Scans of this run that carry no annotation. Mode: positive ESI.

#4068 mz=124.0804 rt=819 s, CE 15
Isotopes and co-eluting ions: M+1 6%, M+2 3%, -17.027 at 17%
51.738 76, 84.071 100, 93.558 39, 99.079 50, 110.167 50

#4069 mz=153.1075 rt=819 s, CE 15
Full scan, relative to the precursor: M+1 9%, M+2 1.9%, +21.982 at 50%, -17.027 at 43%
57.063 53, 67.030 100, 73.076 94, 110.052 88, 113.076 44, 113.954 56, 114.097 50, 153.108 62

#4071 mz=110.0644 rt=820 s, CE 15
65.996 23, 94.098 15, 98.954 22, 110.065 100

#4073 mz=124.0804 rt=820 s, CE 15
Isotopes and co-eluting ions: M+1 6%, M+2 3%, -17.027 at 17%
62.078 83, 107.055 100, 124.082 65

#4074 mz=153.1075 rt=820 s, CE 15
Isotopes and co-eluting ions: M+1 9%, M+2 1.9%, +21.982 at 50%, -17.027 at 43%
84.050 45, 95.057 35, 97.053 33, 113.957 37, 114.094 61, 122.052 33, 125.097 100, 135.067 65, 140.055 45, 153.105 31

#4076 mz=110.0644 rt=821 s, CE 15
96.047 100

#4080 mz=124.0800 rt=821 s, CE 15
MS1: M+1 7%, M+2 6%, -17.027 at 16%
83.053 51, 95.054 40, 97.068 65, 124.081 100

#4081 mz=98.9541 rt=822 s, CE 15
82.058 100

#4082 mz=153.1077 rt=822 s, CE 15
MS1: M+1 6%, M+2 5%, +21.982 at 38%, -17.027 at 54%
70.040 73, 72.930 62, 98.065 62, 110.061 100, 112.079 62, 122.908 85, 138.094 65, 140.076 58

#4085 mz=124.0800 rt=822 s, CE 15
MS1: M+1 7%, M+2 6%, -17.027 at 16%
122.064 89, 124.080 100

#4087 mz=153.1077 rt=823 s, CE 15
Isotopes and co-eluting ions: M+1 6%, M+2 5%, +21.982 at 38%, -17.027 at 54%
97.068 72, 97.961 100, 113.103 22, 113.959 25, 114.078 34, 125.076 42, 126.070 37, 151.048 68

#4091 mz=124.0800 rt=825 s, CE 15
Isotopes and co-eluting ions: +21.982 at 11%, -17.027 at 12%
97.071 84, 109.068 100, 118.689 56

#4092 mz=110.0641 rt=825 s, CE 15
70.058 100, 70.933 25, 74.930 26, 83.932 46, 98.953 53, 110.064 99

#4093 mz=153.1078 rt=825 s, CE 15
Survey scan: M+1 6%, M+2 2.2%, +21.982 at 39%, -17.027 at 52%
71.055 59, 72.074 74, 95.053 75, 111.070 56, 112.083 97, 115.958 100, 118.060 56, 127.099 84, 131.056 62, 138.049 88

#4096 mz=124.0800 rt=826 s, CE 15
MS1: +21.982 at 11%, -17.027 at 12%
124.081 100

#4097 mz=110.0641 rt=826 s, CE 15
69.039 20, 110.064 100

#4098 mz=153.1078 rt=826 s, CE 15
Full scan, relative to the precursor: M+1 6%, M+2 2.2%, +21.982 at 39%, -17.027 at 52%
72.071 37, 112.078 100, 126.096 33, 153.109 82

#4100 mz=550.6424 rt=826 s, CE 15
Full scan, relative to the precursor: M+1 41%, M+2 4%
68.951 1, 89.013 1, 298.345 6, 298.350 3, 390.273 1, 397.023 1, 403.723 2, 450.082 2, 536.036 2, 550.643 100

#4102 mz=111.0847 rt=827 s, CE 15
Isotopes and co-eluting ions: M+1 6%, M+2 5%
61.717 68, 84.074 100, 97.057 48, 111.087 45

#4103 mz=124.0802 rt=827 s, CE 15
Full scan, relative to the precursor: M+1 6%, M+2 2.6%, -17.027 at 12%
96.051 88, 109.070 88, 122.064 100, 124.081 97

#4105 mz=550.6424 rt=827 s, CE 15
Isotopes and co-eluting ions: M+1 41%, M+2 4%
91.048 1, 281.009 2, 298.343 5, 298.354 2, 299.349 1, 315.295 1, 488.139 1, 494.066 1, 542.780 1, 550.642 100

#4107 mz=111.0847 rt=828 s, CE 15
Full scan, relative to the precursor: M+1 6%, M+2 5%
95.051 77, 111.082 100

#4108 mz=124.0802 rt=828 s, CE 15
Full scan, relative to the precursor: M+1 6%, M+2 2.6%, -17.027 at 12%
84.073 100, 124.082 97

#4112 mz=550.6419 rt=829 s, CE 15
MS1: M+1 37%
241.139 1, 296.335 1, 298.321 1, 298.351 8, 314.190 1, 325.215 2, 460.331 2, 467.368 1, 491.337 1, 550.643 100

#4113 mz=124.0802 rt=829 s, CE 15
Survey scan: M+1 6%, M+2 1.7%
81.038 70, 99.890 78, 100.572 100, 107.751 96, 110.075 87

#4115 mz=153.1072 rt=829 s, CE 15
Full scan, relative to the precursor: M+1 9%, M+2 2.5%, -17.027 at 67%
66.027 85, 72.072 57, 97.093 96, 99.058 60, 111.056 34, 112.080 40, 113.955 43, 119.949 34, 124.053 100, 125.043 38

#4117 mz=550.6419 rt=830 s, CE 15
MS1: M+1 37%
179.143 1, 209.163 1, 298.347 13, 299.355 1, 308.295 1, 325.092 1, 340.111 1, 404.014 1, 509.497 2, 550.643 100

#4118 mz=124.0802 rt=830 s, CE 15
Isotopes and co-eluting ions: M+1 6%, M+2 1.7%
74.905 100, 81.035 57, 83.053 84

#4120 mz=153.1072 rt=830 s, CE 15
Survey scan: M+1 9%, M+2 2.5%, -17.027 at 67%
81.038 40, 84.047 12, 94.058 16, 98.064 18, 109.068 24, 110.049 12, 110.064 20, 112.079 100, 118.041 31, 153.107 70

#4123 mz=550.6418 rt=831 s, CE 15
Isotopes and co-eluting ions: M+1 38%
105.062 1, 298.341 2, 298.348 7, 315.219 1, 383.154 1, 510.821 1, 520.343 1, 533.917 1, 540.509 2, 550.641 100

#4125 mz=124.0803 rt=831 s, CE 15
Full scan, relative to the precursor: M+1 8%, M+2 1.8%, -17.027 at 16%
80.042 51, 82.055 38, 84.071 38, 94.057 54, 107.055 72, 109.070 62, 124.080 100

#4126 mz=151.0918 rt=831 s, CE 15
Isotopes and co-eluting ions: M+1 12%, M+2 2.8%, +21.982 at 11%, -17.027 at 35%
79.046 21, 93.037 14, 109.068 31, 110.066 32, 111.070 100, 111.084 18, 112.074 55, 122.063 29, 143.983 14, 151.092 44

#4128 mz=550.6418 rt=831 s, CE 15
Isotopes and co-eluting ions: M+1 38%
114.084 1, 171.136 1, 227.193 1, 296.334 2, 298.347 4, 299.350 4, 414.708 2, 421.797 1, 439.199 1, 550.644 100

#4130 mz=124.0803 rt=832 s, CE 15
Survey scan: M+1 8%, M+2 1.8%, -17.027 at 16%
59.054 100, 85.105 58, 109.067 58, 110.071 91

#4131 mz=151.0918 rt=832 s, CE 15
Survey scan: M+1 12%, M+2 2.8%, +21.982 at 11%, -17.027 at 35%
82.060 19, 109.071 18, 110.065 100, 110.078 21, 110.086 18, 111.075 19, 112.081 13, 113.957 24, 134.067 28, 151.094 74

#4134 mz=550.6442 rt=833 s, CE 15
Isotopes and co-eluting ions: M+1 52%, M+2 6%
171.115 3, 282.284 2, 298.347 7, 298.355 2, 426.316 2, 433.487 2, 439.261 2, 470.836 3, 521.373 2, 550.642 100

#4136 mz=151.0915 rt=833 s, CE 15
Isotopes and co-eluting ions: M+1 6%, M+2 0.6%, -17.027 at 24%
82.058 31, 97.077 38, 98.064 28, 109.068 42, 110.067 30, 112.082 100, 114.093 39, 134.064 39, 137.088 43, 137.102 76

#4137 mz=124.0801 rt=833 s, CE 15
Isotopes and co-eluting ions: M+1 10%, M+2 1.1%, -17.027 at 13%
124.050 43, 124.079 100, 124.083 92

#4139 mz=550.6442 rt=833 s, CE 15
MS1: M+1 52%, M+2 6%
277.071 1, 298.346 3, 299.303 1, 299.354 1, 337.909 1, 473.107 1, 495.565 1, 512.438 1, 533.209 1, 550.643 100

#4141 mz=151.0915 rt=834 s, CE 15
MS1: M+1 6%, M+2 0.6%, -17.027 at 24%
109.068 42, 110.064 100, 111.072 87, 111.082 32, 112.081 55, 114.099 48, 122.065 43, 132.989 31, 136.079 33, 151.090 52

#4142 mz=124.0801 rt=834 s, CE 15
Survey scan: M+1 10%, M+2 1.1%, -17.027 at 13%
96.047 18, 98.952 17, 124.080 100

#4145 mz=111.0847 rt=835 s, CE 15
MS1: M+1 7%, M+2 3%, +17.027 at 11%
66.059 75, 84.071 55, 85.069 36, 97.945 36, 100.951 48, 111.083 100, 111.088 21

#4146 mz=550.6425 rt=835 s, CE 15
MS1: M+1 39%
83.081 3, 267.077 1, 298.346 9, 323.663 1, 409.242 2, 417.444 2, 483.392 2, 509.811 1, 546.279 2, 550.643 100

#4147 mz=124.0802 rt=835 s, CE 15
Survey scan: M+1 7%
83.054 100, 110.065 62, 124.081 78

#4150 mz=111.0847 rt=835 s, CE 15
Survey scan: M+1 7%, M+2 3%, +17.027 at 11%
94.056 76, 99.944 77, 111.084 100

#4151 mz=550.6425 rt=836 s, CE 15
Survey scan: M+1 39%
98.090 2, 105.061 2, 283.077 2, 297.333 2, 298.344 7, 298.350 3, 438.338 2, 511.252 2, 535.475 1, 550.644 100

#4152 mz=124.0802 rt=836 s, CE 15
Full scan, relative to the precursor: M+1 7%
96.059 100, 124.080 51

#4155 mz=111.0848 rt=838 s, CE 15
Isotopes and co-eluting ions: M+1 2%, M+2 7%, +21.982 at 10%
53.992 29, 58.062 31, 62.916 60, 66.938 31, 79.047 33, 95.053 72, 95.944 40, 102.975 44, 104.081 32, 111.084 100

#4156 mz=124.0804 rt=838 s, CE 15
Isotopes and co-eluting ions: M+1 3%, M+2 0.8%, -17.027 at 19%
66.065 15, 83.053 24, 124.080 100

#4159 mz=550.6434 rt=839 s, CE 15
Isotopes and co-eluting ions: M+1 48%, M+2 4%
225.159 2, 257.063 2, 298.344 5, 298.353 3, 338.076 3, 391.271 3, 447.142 2, 488.595 2, 494.753 2, 550.643 100

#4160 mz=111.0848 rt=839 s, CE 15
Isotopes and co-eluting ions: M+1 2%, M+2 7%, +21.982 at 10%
79.130 56, 85.434 66, 95.055 100, 99.647 81

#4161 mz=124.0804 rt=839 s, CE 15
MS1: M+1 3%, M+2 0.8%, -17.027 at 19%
102.041 100, 124.079 64

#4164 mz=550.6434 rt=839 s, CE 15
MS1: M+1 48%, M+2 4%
81.061 3, 227.195 3, 285.170 5, 298.348 12, 299.349 2, 375.208 3, 389.926 3, 493.832 3, 521.868 2, 550.643 100

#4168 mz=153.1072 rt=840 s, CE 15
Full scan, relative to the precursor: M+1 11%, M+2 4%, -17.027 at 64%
84.073 41, 95.053 100, 112.079 49, 124.080 23, 136.080 31, 139.027 27, 147.162 25, 153.106 82, 153.111 28

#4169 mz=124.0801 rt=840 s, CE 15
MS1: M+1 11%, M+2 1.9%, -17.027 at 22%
70.059 65, 91.047 34, 96.047 57, 98.052 52, 110.063 100, 124.079 57

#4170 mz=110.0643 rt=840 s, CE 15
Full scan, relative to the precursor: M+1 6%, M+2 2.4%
70.056 100

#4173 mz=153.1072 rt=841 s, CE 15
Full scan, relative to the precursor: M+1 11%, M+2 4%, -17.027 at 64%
72.071 26, 84.048 39, 102.039 100, 110.067 97, 112.081 26, 140.112 39, 153.103 67, 153.108 38

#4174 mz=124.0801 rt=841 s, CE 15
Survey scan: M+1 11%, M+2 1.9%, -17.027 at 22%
84.048 49, 124.081 100

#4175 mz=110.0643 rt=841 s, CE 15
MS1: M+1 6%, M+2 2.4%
72.928 67, 102.948 100, 110.064 81

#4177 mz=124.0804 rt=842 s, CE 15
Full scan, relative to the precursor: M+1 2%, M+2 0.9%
64.969 15, 66.903 17, 74.075 17, 76.034 15, 81.016 28, 86.889 16, 93.889 18, 95.907 17, 103.043 16, 124.081 100

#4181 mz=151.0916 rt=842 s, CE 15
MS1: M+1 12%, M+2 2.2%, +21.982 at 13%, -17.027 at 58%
69.037 39, 72.074 21, 80.045 33, 96.047 28, 110.064 100, 111.073 21, 114.095 38, 124.080 30, 135.028 29, 136.079 32

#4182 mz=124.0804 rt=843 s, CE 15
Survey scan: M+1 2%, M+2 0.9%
67.022 38, 84.072 46, 109.071 100, 124.082 91

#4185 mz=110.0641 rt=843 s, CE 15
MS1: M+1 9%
61.920 79, 72.929 68, 98.942 43, 98.956 74, 103.944 60, 110.066 100

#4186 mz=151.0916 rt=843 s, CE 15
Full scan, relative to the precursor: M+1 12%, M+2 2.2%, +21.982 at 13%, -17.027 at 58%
110.063 31, 110.070 13, 111.072 100, 111.079 44, 111.086 18, 112.089 27, 126.096 37

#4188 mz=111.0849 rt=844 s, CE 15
70.048 43, 71.983 52, 75.053 39, 80.934 100, 85.991 46, 90.098 71, 95.106 45, 95.892 54, 102.875 41, 106.139 77

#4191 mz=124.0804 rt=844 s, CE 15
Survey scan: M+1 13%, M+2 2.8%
97.076 36, 109.072 34, 111.071 27, 124.079 100, 124.084 73

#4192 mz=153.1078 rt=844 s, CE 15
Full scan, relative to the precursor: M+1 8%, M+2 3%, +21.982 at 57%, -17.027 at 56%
70.060 47, 72.074 100, 77.029 37, 77.033 44, 112.079 81, 114.096 63, 115.974 60, 122.067 42, 137.085 47, 153.107 59

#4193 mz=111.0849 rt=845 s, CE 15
60.988 93, 70.058 69, 111.086 100

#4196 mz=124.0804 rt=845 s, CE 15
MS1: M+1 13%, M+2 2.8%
107.054 100

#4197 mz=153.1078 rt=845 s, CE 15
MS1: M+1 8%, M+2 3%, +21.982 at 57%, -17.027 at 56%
84.046 45, 84.071 35, 95.051 53, 110.064 49, 113.959 55, 126.096 57, 137.101 65, 138.092 45, 153.108 100

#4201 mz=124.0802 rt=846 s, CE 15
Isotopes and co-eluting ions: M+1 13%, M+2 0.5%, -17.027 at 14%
81.051 71, 107.052 54, 124.081 100

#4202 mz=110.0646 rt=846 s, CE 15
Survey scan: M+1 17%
65.637 71, 84.948 56, 93.037 100, 98.954 52

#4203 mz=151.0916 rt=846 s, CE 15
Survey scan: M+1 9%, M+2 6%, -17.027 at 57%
98.064 29, 107.053 48, 110.061 27, 110.081 36, 111.072 100, 111.083 43, 114.096 28, 135.081 49, 136.079 29, 136.084 26

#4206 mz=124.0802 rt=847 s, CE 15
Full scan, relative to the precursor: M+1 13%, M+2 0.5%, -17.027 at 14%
64.855 88, 83.387 100

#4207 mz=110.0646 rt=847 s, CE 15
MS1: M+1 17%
72.072 49, 72.929 32, 95.055 40, 97.946 79, 110.063 22, 110.068 100

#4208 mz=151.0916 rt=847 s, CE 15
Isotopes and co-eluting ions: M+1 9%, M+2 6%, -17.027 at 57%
83.053 29, 96.038 22, 109.069 27, 110.064 26, 111.073 33, 112.080 100, 126.096 39, 135.084 17, 136.084 39, 137.085 19

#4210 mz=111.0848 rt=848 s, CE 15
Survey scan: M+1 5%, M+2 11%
54.999 32, 55.989 35, 74.041 52, 74.985 67, 80.931 36, 85.900 52, 87.911 34, 96.040 38, 99.941 33, 111.087 100

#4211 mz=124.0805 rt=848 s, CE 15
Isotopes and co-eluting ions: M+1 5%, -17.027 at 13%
61.043 100, 82.044 23, 107.055 51, 111.067 22, 124.081 88

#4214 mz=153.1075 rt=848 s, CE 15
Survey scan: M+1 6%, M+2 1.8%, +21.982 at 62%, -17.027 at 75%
98.063 100, 99.061 53, 107.079 97, 110.066 30, 111.088 92, 112.070 75, 119.053 93, 136.081 56, 153.105 64

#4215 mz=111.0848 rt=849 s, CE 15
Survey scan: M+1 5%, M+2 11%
68.354 48, 96.061 100, 98.954 59

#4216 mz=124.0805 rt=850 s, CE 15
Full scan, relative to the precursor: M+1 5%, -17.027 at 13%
59.052 25, 79.087 45, 106.299 44, 111.327 30, 124.080 100

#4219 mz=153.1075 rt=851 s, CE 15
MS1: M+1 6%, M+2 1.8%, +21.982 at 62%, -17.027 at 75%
87.079 22, 91.047 25, 97.056 20, 97.067 17, 98.066 100, 110.068 40, 114.096 15, 153.105 44

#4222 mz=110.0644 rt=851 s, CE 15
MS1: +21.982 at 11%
60.201 41, 94.838 41, 110.064 100

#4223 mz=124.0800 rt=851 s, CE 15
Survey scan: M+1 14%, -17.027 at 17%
81.038 30, 84.081 23, 98.064 100, 124.081 25

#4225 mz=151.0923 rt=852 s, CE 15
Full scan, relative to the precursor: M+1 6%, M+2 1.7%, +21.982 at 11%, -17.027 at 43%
70.057 39, 97.058 41, 98.064 100, 110.059 29, 110.063 92, 110.077 41, 111.071 33, 135.089 36, 136.077 64, 137.088 35

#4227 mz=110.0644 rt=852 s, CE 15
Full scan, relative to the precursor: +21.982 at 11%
98.953 54, 98.958 25, 110.068 100

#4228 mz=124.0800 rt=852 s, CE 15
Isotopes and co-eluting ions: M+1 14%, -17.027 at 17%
107.054 100

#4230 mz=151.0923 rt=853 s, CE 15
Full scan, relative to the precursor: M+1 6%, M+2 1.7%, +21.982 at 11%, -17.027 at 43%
91.047 80, 94.039 22, 97.064 33, 105.063 54, 110.062 100, 111.073 65, 111.083 20, 113.084 24, 134.062 18, 135.086 61

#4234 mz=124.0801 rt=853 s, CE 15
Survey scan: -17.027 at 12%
97.069 100, 124.083 84

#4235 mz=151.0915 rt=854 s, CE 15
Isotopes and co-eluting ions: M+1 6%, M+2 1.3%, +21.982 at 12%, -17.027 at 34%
80.041 25, 96.048 60, 99.069 25, 110.039 30, 110.064 27, 110.073 25, 111.066 19, 112.080 100, 127.104 20, 135.087 26

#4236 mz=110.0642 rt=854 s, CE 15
85.075 100, 94.058 39, 110.064 92

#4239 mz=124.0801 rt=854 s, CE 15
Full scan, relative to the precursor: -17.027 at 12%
72.957 49, 81.035 33, 83.055 42, 107.051 27, 107.056 100, 109.147 35, 111.084 62

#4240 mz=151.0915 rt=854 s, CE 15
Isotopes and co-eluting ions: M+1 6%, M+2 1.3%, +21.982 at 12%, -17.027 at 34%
70.057 53, 95.053 52, 98.064 38, 110.076 33, 111.072 100, 114.097 41, 124.079 44, 135.057 41, 135.084 33, 136.081 41

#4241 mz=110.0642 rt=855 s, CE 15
70.060 100, 100.945 40

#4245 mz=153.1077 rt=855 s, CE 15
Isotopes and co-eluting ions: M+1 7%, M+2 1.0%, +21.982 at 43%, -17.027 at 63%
72.073 45, 84.050 91, 93.069 60, 110.055 54, 110.062 71, 112.080 100, 112.083 62, 123.061 65, 130.156 77, 153.111 43

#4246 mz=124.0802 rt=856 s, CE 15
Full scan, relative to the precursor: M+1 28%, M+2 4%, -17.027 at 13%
68.042 26, 83.051 30, 107.055 37, 124.081 100

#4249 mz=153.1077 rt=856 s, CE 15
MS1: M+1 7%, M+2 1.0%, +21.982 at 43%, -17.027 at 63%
98.064 71, 113.956 55, 126.058 100

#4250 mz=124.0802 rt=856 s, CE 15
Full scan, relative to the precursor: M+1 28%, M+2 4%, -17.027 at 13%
87.731 64, 95.055 76, 124.078 100

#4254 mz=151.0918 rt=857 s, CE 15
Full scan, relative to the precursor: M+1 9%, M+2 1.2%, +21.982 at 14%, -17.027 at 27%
97.071 20, 98.064 30, 99.062 29, 110.065 100, 127.097 26, 135.089 19

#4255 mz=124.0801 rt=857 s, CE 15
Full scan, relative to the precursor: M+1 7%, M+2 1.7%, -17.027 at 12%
70.056 100

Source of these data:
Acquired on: Waters SYNAPT G2-S
